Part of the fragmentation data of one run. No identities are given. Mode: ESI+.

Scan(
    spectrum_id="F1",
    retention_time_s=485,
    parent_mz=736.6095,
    MZ=[333.202, 351.214, 369.353, 426.313, 437.324, 439.347, 463.342, 551.498, 577.525, 603.532, 676.475, 701.572, 719.567, 736.601],
    relInt=[3, 5, 29, 3, 19, 4, 12, 5, 10, 26, 4, 8, 11, 100]
)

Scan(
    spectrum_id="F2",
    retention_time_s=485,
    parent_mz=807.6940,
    MZ=[184.070, 594.606, 624.623, 748.488, 748.623, 772.655, 807.688],
    relInt=[3, 2, 8, 1, 22, 3, 100]
)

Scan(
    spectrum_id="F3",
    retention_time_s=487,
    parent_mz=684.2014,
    MZ=[207.029, 221.084, 266.998, 281.048, 295.101, 341.019, 355.070, 400.979, 429.091, 684.204],
    relInt=[3, 4, 3, 5, 1, 16, 10, 2, 25, 100]
)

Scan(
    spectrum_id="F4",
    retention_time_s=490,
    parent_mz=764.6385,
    MZ=[184.074, 464.346, 465.359, 467.378, 491.372, 493.389, 519.405, 575.501, 577.518, 579.530, 603.539, 747.607, 747.631, 764.628],
    relInt=[3, 1, 9, 7, 16, 2, 1, 6, 3, 11, 7, 4, 1, 100]
)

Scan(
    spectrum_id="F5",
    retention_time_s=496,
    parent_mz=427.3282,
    MZ=[93.069, 118.920, 121.104, 136.933, 139.110, 162.946, 185.115, 195.159, 222.018, 264.266, 298.783, 418.325, 418.840, 427.328],
    relInt=[2, 6, 3, 2, 4, 20, 12, 3, 6, 16, 3, 24, 4, 100]
)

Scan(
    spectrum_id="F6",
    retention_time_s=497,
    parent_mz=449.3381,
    MZ=[59.064, 366.218, 410.354, 419.347, 428.814],
    relInt=[100, 10, 16, 33, 22]
)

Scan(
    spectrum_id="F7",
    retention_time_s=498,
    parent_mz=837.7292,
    MZ=[654.615, 778.608, 835.008],
    relInt=[51, 100, 5]
)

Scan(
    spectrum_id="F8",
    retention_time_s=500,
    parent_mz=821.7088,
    MZ=[608.641, 638.640, 762.633, 821.702],
    relInt=[1, 7, 18, 100]
)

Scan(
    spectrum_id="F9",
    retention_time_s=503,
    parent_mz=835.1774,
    MZ=[614.612, 615.622, 632.631, 633.640, 652.600, 776.587, 776.623, 794.587, 805.634, 805.677, 806.143, 832.489, 833.010, 835.174],
    relInt=[2, 1, 4, 1, 4, 7, 2, 1, 3, 1, 1, 1, 2, 100]
)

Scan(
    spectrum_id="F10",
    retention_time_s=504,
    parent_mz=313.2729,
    MZ=[57.073, 65.037, 71.088, 85.100, 91.054, 149.023, 205.085, 239.236, 257.247, 313.274],
    relInt=[2, 2, 2, 2, 37, 38, 9, 2, 3, 100]
)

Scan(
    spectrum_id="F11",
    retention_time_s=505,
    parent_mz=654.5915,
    MZ=[264.268, 282.278, 300.289, 355.282, 381.301, 383.312, 409.330, 437.361, 465.392, 521.456, 549.488, 577.522, 618.618, 636.629],
    relInt=[6, 12, 8, 62, 40, 20, 28, 22, 8, 23, 37, 8, 12, 100]
)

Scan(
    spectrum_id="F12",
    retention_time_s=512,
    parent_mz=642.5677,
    MZ=[313.272, 342.308, 369.298, 369.335, 383.313, 397.325, 425.357, 453.395, 509.464, 607.560, 642.572],
    relInt=[9, 4, 6, 12, 8, 7, 4, 5, 4, 100, 47]
)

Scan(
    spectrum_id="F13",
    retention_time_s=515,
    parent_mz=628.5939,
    MZ=[327.289, 341.304, 355.321, 383.318, 593.553, 611.561, 628.599],
    relInt=[12, 15, 2, 3, 41, 2, 100]
)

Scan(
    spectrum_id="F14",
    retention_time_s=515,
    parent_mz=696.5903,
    MZ=[293.208, 369.351, 370.353, 581.538, 661.559, 679.552, 696.598],
    relInt=[5, 100, 5, 12, 7, 6, 64]
)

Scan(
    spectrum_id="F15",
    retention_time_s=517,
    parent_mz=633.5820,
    MZ=[247.241, 265.258, 266.282, 267.284, 269.303, 284.300, 293.204, 367.370, 606.617, 615.626, 615.665],
    relInt=[6, 5, 31, 24, 6, 8, 9, 11, 5, 100, 11]
)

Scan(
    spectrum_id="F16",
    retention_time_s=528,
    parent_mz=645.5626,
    MZ=[262.250, 263.257, 277.223, 280.266, 287.272, 341.294, 342.310, 343.311, 344.318, 369.347, 369.364, 610.577, 627.608, 645.567],
    relInt=[11, 9, 4, 4, 3, 11, 14, 15, 9, 13, 11, 32, 13, 100]
)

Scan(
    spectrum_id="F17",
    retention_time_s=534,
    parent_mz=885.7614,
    MZ=[524.469, 549.493, 550.489, 573.495, 574.493, 576.508, 587.470, 588.466, 602.523, 613.484, 614.489, 629.473, 850.697, 868.707],
    relInt=[7, 8, 18, 9, 21, 7, 7, 17, 5, 9, 20, 8, 100, 100]
)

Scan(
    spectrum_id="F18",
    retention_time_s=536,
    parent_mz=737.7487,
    MZ=[88.112, 264.268, 438.363, 439.369, 465.380, 579.538, 614.601, 632.637, 650.629, 650.658, 702.588, 737.750],
    relInt=[27, 3, 1, 1, 1, 2, 2, 14, 2, 5, 4, 100]
)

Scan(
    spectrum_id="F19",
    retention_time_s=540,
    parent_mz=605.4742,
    MZ=[275.197, 293.208, 293.239, 367.261, 605.476],
    relInt=[1, 13, 1, 1, 100]
)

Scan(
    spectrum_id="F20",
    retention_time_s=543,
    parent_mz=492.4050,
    MZ=[60.083, 102.127, 251.040, 307.113, 363.166, 363.196, 391.279, 409.209, 419.237, 475.294, 492.406],
    relInt=[6, 100, 7, 13, 11, 5, 6, 6, 7, 16, 49]
)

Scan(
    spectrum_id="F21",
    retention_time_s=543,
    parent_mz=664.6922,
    MZ=[264.267, 278.284, 628.639, 646.649],
    relInt=[9, 29, 10, 100]
)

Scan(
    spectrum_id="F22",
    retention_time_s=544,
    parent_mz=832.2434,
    MZ=[184.070, 221.085, 266.998, 281.054, 341.021, 355.068, 415.023, 429.085, 503.113, 537.472, 575.495, 815.689, 815.717, 832.240],
    relInt=[3, 3, 3, 5, 3, 21, 2, 5, 2, 4, 2, 6, 3, 100]
)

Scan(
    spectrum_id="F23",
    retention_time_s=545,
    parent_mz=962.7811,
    MZ=[599.501, 601.519, 623.505, 625.523, 647.498, 909.771, 927.743],
    relInt=[14, 38, 11, 31, 4, 5, 100]
)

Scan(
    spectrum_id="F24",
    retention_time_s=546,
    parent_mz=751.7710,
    MZ=[59.064, 88.113, 89.115, 264.268, 369.349, 370.358, 634.660, 646.634, 646.656, 664.651, 707.519, 734.625, 749.263, 751.768],
    relInt=[3, 39, 5, 3, 6, 5, 4, 6, 25, 3, 2, 5, 3, 100]
)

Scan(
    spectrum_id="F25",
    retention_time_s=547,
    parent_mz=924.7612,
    MZ=[309.218, 561.489, 563.507, 578.530, 587.499, 589.523, 607.482, 642.519, 647.513, 871.725, 889.728, 906.734, 907.700, 907.740],
    relInt=[6, 9, 52, 6, 10, 25, 8, 5, 6, 9, 100, 6, 5, 14]
)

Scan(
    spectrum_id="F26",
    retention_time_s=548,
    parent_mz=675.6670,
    MZ=[360.352, 640.628, 675.664],
    relInt=[20, 100, 13]
)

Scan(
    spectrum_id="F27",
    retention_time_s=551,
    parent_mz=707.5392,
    MZ=[303.232, 369.352, 370.356, 672.579, 707.537],
    relInt=[5, 72, 100, 41, 11]
)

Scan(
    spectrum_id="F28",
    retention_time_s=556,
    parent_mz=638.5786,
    MZ=[83.087, 268.302, 269.298, 337.288, 339.295, 382.322, 603.543, 620.661, 620.681],
    relInt=[14, 97, 58, 29, 54, 31, 53, 100, 68]
)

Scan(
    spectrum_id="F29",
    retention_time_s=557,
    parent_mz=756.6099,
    MZ=[184.069, 337.242, 369.360, 397.297, 696.586, 754.181, 756.607],
    relInt=[4, 15, 2, 1, 25, 1, 100]
)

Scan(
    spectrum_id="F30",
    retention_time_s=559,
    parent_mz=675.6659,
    MZ=[360.353, 640.629, 675.664],
    relInt=[14, 100, 14]
)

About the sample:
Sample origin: Homo sapiens
Material: plasma
Title: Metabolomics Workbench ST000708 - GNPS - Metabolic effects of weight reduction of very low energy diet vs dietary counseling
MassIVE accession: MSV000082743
